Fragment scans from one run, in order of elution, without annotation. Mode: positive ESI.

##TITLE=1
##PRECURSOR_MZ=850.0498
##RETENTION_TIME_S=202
> 151.0371 4
> 173.1026 5
> 181.0448 4
> 183.0993 4
> 187.1129 4
> 190.1315 4
> 210.9132 4
> 211.1078 5
> 222.1178 4
> 236.9589 4
> 247.1455 4
> 276.9619 4
> 288.0050 6
> 311.1069 4
> 315.1234 5
> 347.9955 6
> 357.2024 4
> 431.9539 5
> 472.9436 5
> 506.1728 5
> 523.9579 8
> 543.2814 4
> 543.9567 9
> 563.9704 11
> 583.9669 7
> 635.9747 5
> 654.2659 4
> 675.9767 10
> 678.0048 7
> 694.0084 5
> 695.9703 7
> 789.9475 4
> 791.7164 6
> 807.9962 100
> 809.0109 30
> 850.0407 43

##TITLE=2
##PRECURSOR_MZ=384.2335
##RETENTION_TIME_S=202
> 98.0193 59
> 140.0717 99
> 155.1058 89
> 168.0708 48
> 168.1064 53
> 175.0958 81
> 177.0843 48
> 177.1669 89
> 205.1253 17
> 221.1677 43
> 265.1422 57
> 267.1030 72
> 307.2343 64
> 349.1938 57
> 359.2140 53
> 365.1285 61
> 366.2145 75
> 367.2109 85
> 367.2632 72
> 382.2031 36
> 382.2488 20
> 382.2789 100

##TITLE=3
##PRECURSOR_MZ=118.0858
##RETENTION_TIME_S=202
> 91.0556 11
> 118.0868 100

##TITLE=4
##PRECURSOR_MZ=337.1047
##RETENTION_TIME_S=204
> 116.0664 15
> 135.1208 8
> 139.1130 10
> 149.0976 15
> 161.0895 12
> 166.1177 14
> 183.0365 15
> 183.1368 9
> 200.9951 10
> 229.0763 7
> 243.1681 9
> 253.8794 14
> 259.1390 9
> 263.1633 11
> 277.9368 3
> 291.0241 13
> 298.1953 10
> 301.1569 10
> 310.1971 5
> 311.1801 11
> 315.2299 4
> 318.3179 11
> 319.2040 7
> 330.1987 12
> 332.2281 7
> 335.1757 38
> 335.2212 11
> 335.2692 4
> 337.0999 100

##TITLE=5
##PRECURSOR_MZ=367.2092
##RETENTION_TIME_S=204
> 159.0797 4
> 175.1128 14
> 178.0836 8
> 184.1047 12
> 206.0821 7
> 213.0239 10
> 221.1174 9
> 233.0708 9
> 233.1043 9
> 236.9640 9
> 251.1278 38
> 252.1318 10
> 252.9947 7
> 253.1487 15
> 254.1308 6
> 265.1442 7
> 268.2702 9
> 271.1129 7
> 276.0313 8
> 291.0931 11
> 291.1542 10
> 293.1325 6
> 309.1628 7
> 321.2166 8
> 330.1691 8
> 330.2036 9
> 347.1517 11
> 349.1920 8
> 350.1910 10
> 350.2376 14
> 365.1523 13
> 365.1953 33
> 367.2124 100

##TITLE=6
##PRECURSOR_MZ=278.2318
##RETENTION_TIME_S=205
> 98.0999 3
> 105.0325 2
> 107.0863 2
> 163.0519 2
> 166.0857 5
> 173.1158 2
> 181.1197 2
> 185.1027 2
> 186.1871 12
> 187.1844 2
> 211.0799 3
> 213.0954 1
> 215.1575 1
> 216.1101 2
> 224.1939 2
> 225.0930 2
> 230.2120 5
> 232.1671 3
> 234.1383 2
> 237.0999 1
> 243.0228 2
> 243.1610 1
> 254.9865 3
> 263.1454 1
> 273.1396 1
> 278.2312 100

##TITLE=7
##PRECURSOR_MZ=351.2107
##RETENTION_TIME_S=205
> 159.0851 5
> 169.1181 7
> 170.9457 6
> 173.1000 3
> 181.0782 3
> 189.0443 4
> 190.1162 7
> 204.1462 7
> 207.1368 5
> 209.1046 5
> 211.1225 5
> 235.1045 9
> 245.1138 4
> 251.1236 4
> 253.0463 3
> 265.1124 4
> 267.1589 6
> 269.2240 4
> 275.1212 8
> 277.0898 7
> 293.1370 6
> 293.1754 12
> 306.2455 5
> 317.2072 5
> 331.1717 6
> 331.2026 4
> 333.1851 6
> 333.2121 6
> 334.1995 3
> 342.0729 2
> 344.0301 2
> 347.0135 3
> 349.1624 4
> 349.1754 5
> 349.2375 5
> 351.2145 100

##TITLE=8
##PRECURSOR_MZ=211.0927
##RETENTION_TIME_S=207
> 123.0424 19
> 145.0114 3
> 149.0598 56
> 150.0726 14
> 167.1417 22
> 175.0941 11
> 193.1953 14
> 201.0413 15
> 211.0961 100

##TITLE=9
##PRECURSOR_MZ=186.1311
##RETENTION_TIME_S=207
> 93.0667 32
> 145.1021 24
> 153.0143 18
> 163.1144 100
> 165.1983 6
> 167.1450 25
> 169.0962 44
> 181.1212 22
> 182.1265 27

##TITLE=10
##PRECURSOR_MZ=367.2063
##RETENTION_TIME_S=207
> 99.0853 58
> 163.1488 34
> 177.1095 28
> 179.0547 28
> 196.9805 31
> 213.1158 20
> 215.1160 34
> 233.0765 18
> 233.1881 26
> 240.0772 30
> 263.1571 41
> 279.1676 42
> 311.7081 28
> 345.0096 15
> 347.1895 24
> 349.1532 32
> 350.2021 28
> 365.1358 66
> 365.1913 100

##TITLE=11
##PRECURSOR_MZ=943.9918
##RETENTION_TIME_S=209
> 91.0537 9
> 129.0704 16
> 131.0850 6
> 169.0759 6
> 191.1060 9
> 215.1489 9
> 221.1513 10
> 237.0694 8
> 241.1560 8
> 245.1493 8
> 257.1595 7
> 263.1630 8
> 282.1843 7
> 317.2020 6
> 325.1912 7
> 335.1747 8
> 355.2114 7
> 370.1272 10
> 387.0183 7
> 403.1115 9
> 442.2605 11
> 447.1360 12
> 464.2933 8
> 480.4884 6
> 509.1358 8
> 527.0375 8
> 579.8286 13
> 584.1680 10
> 585.1627 7
> 629.3367 9
> 686.4708 7
> 733.3343 12
> 753.4239 6
> 909.2758 6
> 933.5761 6
> 943.9891 100

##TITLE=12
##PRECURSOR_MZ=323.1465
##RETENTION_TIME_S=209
> 95.0867 11
> 127.1119 16
> 159.0721 21
> 165.9697 4
> 166.0832 11
> 167.1394 7
> 180.1024 12
> 204.0636 19
> 208.0733 13
> 215.1301 16
> 219.0982 8
> 221.1822 21
> 249.1797 11
> 260.0373 13
> 263.1457 7
> 268.9551 15
> 281.1782 5
> 289.1847 14
> 291.1588 11
> 299.1558 9
> 299.1833 17
> 303.1879 12
> 307.1812 8
> 317.2000 10
> 321.1685 20
> 321.2318 9
> 323.1463 100

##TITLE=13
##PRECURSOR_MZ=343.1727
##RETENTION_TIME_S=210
> 89.0597 7
> 105.0318 5
> 132.0960 5
> 144.0624 5
> 152.0186 5
> 160.1299 6
> 163.0798 7
> 165.0536 6
> 172.1355 5
> 178.9741 5
> 181.0462 2
> 181.1914 4
> 187.1510 10
> 198.0785 7
> 199.0573 5
> 199.0912 4
> 239.1279 2
> 247.0840 5
> 249.1796 4
> 268.1884 8
> 273.2103 5
> 277.0833 6
> 283.1966 6
> 324.1150 3
> 324.1735 2
> 324.2094 8
> 324.2323 8
> 325.0947 8
> 326.2321 5
> 327.1429 8
> 327.1754 10
> 329.1433 5
> 340.1935 3
> 341.1536 8
> 341.2685 4
> 343.1714 100

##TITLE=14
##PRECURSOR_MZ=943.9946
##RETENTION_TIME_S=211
> 133.0872 17
> 133.1008 16
> 144.0816 22
> 159.0782 16
> 169.0898 22
> 173.1292 20
> 195.1190 28
> 209.0806 20
> 221.1168 13
> 231.1314 15
> 246.1740 27
> 263.1514 16
> 265.1470 16
> 272.1049 22
> 298.1876 18
> 372.2743 13
> 373.1177 20
> 405.2392 15
> 409.1783 26
> 429.2637 15
> 437.2529 15
> 448.1971 16
> 455.1938 17
> 483.7366 18
> 501.2814 13
> 517.2141 14
> 551.3143 18
> 575.1899 14
> 603.3453 16
> 612.1812 15
> 623.3420 14
> 756.2754 12
> 765.4338 14
> 903.5344 18
> 941.2191 12
> 943.9927 100

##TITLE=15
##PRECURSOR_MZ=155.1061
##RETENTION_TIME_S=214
> 113.0958 16
> 131.9716 15
> 137.0947 60
> 155.1092 100

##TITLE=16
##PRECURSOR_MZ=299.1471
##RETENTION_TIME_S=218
> 95.0887 4
> 115.0722 7
> 143.0871 5
> 153.1292 9
> 164.0598 8
> 195.1696 6
> 198.1991 5
> 199.9812 3
> 211.0682 6
> 225.0815 3
> 239.2344 10
> 240.1751 7
> 257.2457 22
> 261.1843 10
> 265.2146 2
> 269.1523 5
> 275.2708 8
> 280.1574 11
> 282.1670 7
> 293.2121 6
> 297.1623 8
> 299.1449 100

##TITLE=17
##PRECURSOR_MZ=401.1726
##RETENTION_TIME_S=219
> 99.0782 41
> 101.0572 66
> 101.0718 66
> 122.0249 42
> 123.0823 88
> 145.0984 50
> 163.0417 100
> 167.0692 42
> 195.0959 37
> 212.0889 85
> 217.0790 60
> 218.0894 50
> 231.0836 37
> 237.1028 44
> 237.1577 35
> 238.2126 50
> 239.0653 42
> 243.1344 56
> 247.0917 89
> 277.2122 36
> 283.1589 33
> 291.2072 42
> 295.1209 48
> 299.2010 66
> 317.1865 36
> 318.0044 37
> 322.1657 48
> 368.2035 50
> 372.2393 58
> 377.2050 80
> 379.1893 42
> 383.1283 42
> 383.1763 45
> 384.1646 53
> 399.1964 47
> 399.2412 52

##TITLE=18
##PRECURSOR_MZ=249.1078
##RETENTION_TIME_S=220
> 84.0827 8
> 95.0877 6
> 99.0775 4
> 137.1356 2
> 150.0956 2
> 188.8869 6
> 227.9560 8
> 228.9961 5
> 243.0968 5
> 249.1110 100

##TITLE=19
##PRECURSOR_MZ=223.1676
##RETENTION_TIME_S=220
> 177.1499 13
> 201.0420 17
> 205.1189 12
> 205.1547 100
> 223.1693 61

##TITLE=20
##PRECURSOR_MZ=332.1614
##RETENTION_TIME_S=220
> 107.0861 11
> 151.1438 12
> 157.0775 19
> 161.1316 4
> 197.1103 13
> 203.1463 10
> 208.0829 15
> 209.1167 17
> 212.0853 8
> 217.0763 11
> 229.1941 16
> 241.0522 15
> 242.0953 12
> 254.1773 10
> 254.2055 4
> 255.0963 19
> 267.2281 9
> 272.1376 10
> 273.1938 14
> 278.1498 14
> 287.1486 14
> 288.1617 12
> 311.0464 11
> 314.0167 6
> 314.1473 100
> 314.2391 9
> 315.2152 7
> 315.2811 6
> 330.1228 11
> 330.2018 11

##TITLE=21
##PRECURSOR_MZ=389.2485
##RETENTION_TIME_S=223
> 99.0476 8
> 133.0891 6
> 143.1053 14
> 149.0302 5
> 164.9339 5
> 165.0482 1
> 169.1030 3
> 173.1332 1
> 194.9143 2
> 201.0806 7
> 231.0775 2
> 233.0884 4
> 235.0939 3
> 256.1191 5
> 259.1280 6
> 260.1259 5
> 295.2394 5
> 301.2204 6
> 307.0796 4
> 326.2274 4
> 340.1364 6
> 348.0060 5
> 354.2342 4
> 354.2609 5
> 359.1508 5
> 370.2268 6
> 370.2586 5
> 371.1559 9
> 373.2141 6
> 387.1519 5
> 387.1988 5
> 387.2402 4
> 389.2515 100

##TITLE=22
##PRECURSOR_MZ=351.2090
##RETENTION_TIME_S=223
> 97.0625 9
> 145.1025 12
> 146.9919 14
> 177.1300 8
> 189.1088 7
> 201.1204 6
> 211.0542 9
> 211.1655 7
> 231.1151 11
> 231.1705 9
> 236.1628 5
> 249.0998 15
> 255.1750 9
> 274.1329 9
> 285.1819 4
> 329.1333 4
> 333.1977 6
> 334.1711 10
> 335.1660 6
> 335.2000 5
> 349.1869 23
> 349.2614 13
> 351.2131 100

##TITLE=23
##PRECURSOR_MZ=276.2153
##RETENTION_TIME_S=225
> 87.0452 18
> 104.0713 4
> 105.0733 3
> 107.0714 4
> 157.0776 3
> 160.1027 3
> 166.0956 4
> 183.0948 3
> 190.1883 3
> 213.1145 1
> 213.1426 2
> 215.1324 2
> 215.2127 3
> 217.1367 3
> 234.1910 3
> 245.1409 5
> 257.1892 3
> 259.1436 3
> 276.2170 100

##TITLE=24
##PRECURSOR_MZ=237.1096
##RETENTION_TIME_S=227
> 189.0711 100
> 219.1040 72
> 230.1417 85
> 231.0856 46

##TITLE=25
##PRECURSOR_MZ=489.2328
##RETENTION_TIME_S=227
> 87.0462 37
> 101.0582 18
> 107.0855 39
> 107.9692 24
> 120.0848 16
> 131.0716 20
> 133.0864 35
> 159.0851 19
> 175.1151 13
> 197.2057 17
> 211.0630 16
> 222.9759 13
> 227.1055 22
> 239.1512 18
> 252.1045 20
> 261.0085 19
> 275.0464 18
> 283.1747 14
> 285.1153 20
> 291.1894 18
> 332.1480 14
> 353.1906 17
> 389.1385 19
> 395.2779 18
> 401.1157 14
> 442.2063 16
> 445.2167 21
> 455.2615 14
> 459.1513 15
> 461.1479 22
> 471.2863 15
> 475.2865 15
> 486.2544 19
> 487.2459 30
> 487.3220 25
> 489.2325 100

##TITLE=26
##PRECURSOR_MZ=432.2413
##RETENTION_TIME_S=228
> 112.0877 16
> 128.0116 18
> 133.0918 20
> 169.1310 24
> 170.0588 14
> 185.0734 22
> 189.1158 16
> 204.1292 17
> 215.1106 12
> 222.0919 20
> 226.1413 20
> 240.1022 25
> 242.1159 15
> 245.1348 18
> 266.1205 17
> 274.1660 19
> 274.1949 18
> 278.2138 21
> 286.1158 13
> 289.1889 12
> 293.2055 24
> 294.2099 18
> 297.0728 16
> 304.1331 16
> 308.9897 13
> 311.2307 13
> 315.1439 16
> 367.2799 15
> 370.1972 12
> 371.1548 16
> 377.0592 19
> 399.2181 13
> 402.1823 13
> 414.2296 47
> 415.2515 31
> 432.2416 100

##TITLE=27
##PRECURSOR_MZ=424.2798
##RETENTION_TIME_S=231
> 89.0579 8
> 110.0731 10
> 133.0818 14
> 156.0736 7
> 163.0697 4
> 167.0383 6
> 177.1115 13
> 184.1302 8
> 185.0476 12
> 195.1060 9
> 210.1229 9
> 211.1091 9
> 221.1388 8
> 225.1127 8
> 236.0659 5
> 237.1133 5
> 247.0929 12
> 251.0806 11
> 251.1587 7
> 303.1693 8
> 307.1560 7
> 308.1986 7
> 331.2127 5
> 344.1447 7
> 351.2078 7
> 371.2124 6
> 371.2488 5
> 378.2840 7
> 379.3046 11
> 387.1254 7
> 387.2273 12
> 407.3095 11
> 422.2162 3
> 422.2936 5
> 424.2820 100

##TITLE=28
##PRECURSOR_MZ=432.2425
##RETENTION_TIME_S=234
> 91.0550 72
> 133.0874 89
> 139.1114 74
> 167.1370 65
> 169.0511 38
> 171.1113 72
> 179.1038 65
> 209.0805 48
> 209.1536 52
> 219.0444 45
> 221.1411 52
> 222.0993 61
> 230.1128 40
> 239.0924 53
> 240.1085 42
> 242.1066 50
> 253.1375 47
> 258.1171 83
> 260.1194 46
> 283.1716 46
> 296.2265 47
> 301.1399 38
> 303.2075 72
> 304.1189 51
> 310.2223 50
> 311.2270 64
> 329.0984 49
> 351.0408 52
> 353.2318 41
> 377.0874 61
> 387.2090 49
> 410.2224 46
> 412.2164 68
> 414.2302 100
> 416.2316 45
> 419.1324 52

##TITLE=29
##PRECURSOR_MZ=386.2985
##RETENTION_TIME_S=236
> 86.0965 25
> 99.0458 14
> 110.1070 18
> 135.1189 14
> 155.1206 20
> 160.1317 100
> 168.0168 11
> 188.1288 15
> 199.1817 23
> 227.1722 44
> 233.0641 11
> 244.8040 13
> 256.2201 17
> 266.2547 73
> 273.2141 17
> 273.2398 17
> 283.2383 14
> 284.2635 57
> 285.2580 44
> 305.1718 18
> 324.1869 12
> 326.1575 14
> 329.1023 12
> 340.2688 24
> 351.2510 12
> 355.1113 12
> 367.1652 10
> 367.2914 19
> 369.1220 21

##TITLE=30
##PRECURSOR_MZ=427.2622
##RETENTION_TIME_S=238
> 137.0967 7
> 155.1051 4
> 161.1311 8
> 162.0743 5
> 175.0330 4
> 181.0916 7
> 189.1661 5
> 192.0793 5
> 209.0502 4
> 209.1134 5
> 213.1078 3
> 227.1080 4
> 231.1302 3
> 233.0734 3
> 239.1605 6
> 241.1504 2
> 245.1580 3
> 259.1295 5
> 268.7811 2
> 271.0677 3
> 272.1091 4
> 281.1880 5
> 294.2153 3
> 329.2073 4
> 345.2007 5
> 353.1721 5
> 379.0898 4
> 387.1111 3
> 410.2134 5
> 410.2725 5
> 411.2682 6
> 425.1386 5
> 425.2768 2
> 427.2633 100

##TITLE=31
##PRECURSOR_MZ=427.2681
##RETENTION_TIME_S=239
> 100.0835 10
> 122.0277 13
> 123.1156 7
> 166.0609 10
> 185.0827 11
> 207.0167 9
> 219.1378 4
> 235.0978 12
> 252.2125 11
> 268.1464 10
> 269.1418 9
> 315.0428 10
> 332.1939 12
> 333.2355 12
> 339.1729 8
> 343.2253 12
> 353.2141 2
> 369.1865 10
> 385.8259 17
> 389.2791 11
> 409.2345 10
> 410.3080 12
> 425.2828 32
> 427.2662 100

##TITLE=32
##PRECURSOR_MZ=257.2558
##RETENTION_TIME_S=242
> 83.0979 2
> 95.0827 2
> 105.0317 2
> 157.0885 2
> 164.0807 2
> 212.2000 58
> 213.2045 8
> 239.1304 2
> 239.1560 2
> 257.2567 100

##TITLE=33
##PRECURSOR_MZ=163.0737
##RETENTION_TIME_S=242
> 105.0343 56
> 163.0756 100

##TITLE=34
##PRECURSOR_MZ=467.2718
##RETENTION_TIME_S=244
> 83.0491 6
> 124.0493 8
> 133.0859 5
> 139.0473 9
> 161.0965 4
> 162.0663 6
> 163.0713 4
> 184.0810 6
> 185.1193 5
> 196.0924 5
> 199.1255 5
> 200.1450 8
> 215.1736 6
> 233.0716 3
> 251.1255 12
> 261.1024 7
> 265.1480 6
> 266.1772 4
> 279.2260 4
> 293.1335 7
> 303.1845 4
> 309.1634 8
> 311.1434 3
> 323.1040 6
> 325.1311 3
> 329.1756 6
> 350.1847 3
> 353.2521 5
> 402.2346 3
> 434.2343 4
> 447.2373 4
> 449.2641 35
> 450.2679 5
> 464.3109 3
> 465.2516 13
> 467.2772 100

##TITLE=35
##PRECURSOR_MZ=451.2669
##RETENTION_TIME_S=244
> 75.0370 16
> 89.0595 21
> 126.0663 15
> 147.0397 17
> 153.0504 26
> 167.0749 21
> 177.1136 13
> 182.1043 15
> 189.1300 12
> 207.1314 18
> 210.0867 21
> 213.0370 16
> 213.1172 18
> 221.0968 23
> 221.1287 11
> 225.1083 17
> 227.0641 14
> 233.0634 11
> 243.1220 19
> 262.1020 23
> 287.1696 15
> 308.1708 12
> 309.1684 24
> 317.1722 12
> 335.1831 22
> 349.1795 14
> 358.2114 17
> 359.1817 12
> 393.2055 15
> 393.2281 16
> 421.1537 14
> 433.2335 19
> 433.2960 12
> 443.1794 21
> 449.2552 41
> 451.2621 100

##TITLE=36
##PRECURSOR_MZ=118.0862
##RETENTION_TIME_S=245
> 100.0565 6
> 118.0854 100

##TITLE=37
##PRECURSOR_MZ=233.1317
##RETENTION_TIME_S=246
> 105.0727 14
> 141.0682 9
> 178.0861 6
> 191.0833 7
> 203.0811 6
> 204.0811 5
> 205.1051 5
> 218.1184 2
> 231.1138 7
> 233.1348 100

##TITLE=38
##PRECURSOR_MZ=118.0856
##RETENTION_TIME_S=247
> 98.9891 4
> 118.0860 100

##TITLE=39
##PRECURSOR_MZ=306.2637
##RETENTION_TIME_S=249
> 108.0903 8
> 129.0488 5
> 144.1120 5
> 156.0808 7
> 214.2116 4
> 229.1516 5
> 241.0747 4
> 258.2369 4
> 259.0818 3
> 293.7559 2
> 303.7739 1
> 306.2627 100

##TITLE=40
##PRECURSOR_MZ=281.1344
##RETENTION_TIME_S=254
> 96.0439 10
> 99.0412 10
> 113.0980 16
> 169.1257 10
> 175.0771 13
> 179.0925 11
> 185.1445 9
> 221.0808 11
> 221.2235 8
> 241.2177 12
> 245.1920 3
> 263.2293 11
> 265.1427 14
> 265.2563 7
> 267.0652 11
> 279.1629 7
> 279.1862 15
> 279.2119 13
> 281.1346 100

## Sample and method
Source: Homo sapiens
Acquired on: maXis
Preparation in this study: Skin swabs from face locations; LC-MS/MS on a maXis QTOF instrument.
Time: day 14, 4 hours after use
Treatment: Colgate facial cleanser
Material: facial skin swab
Project: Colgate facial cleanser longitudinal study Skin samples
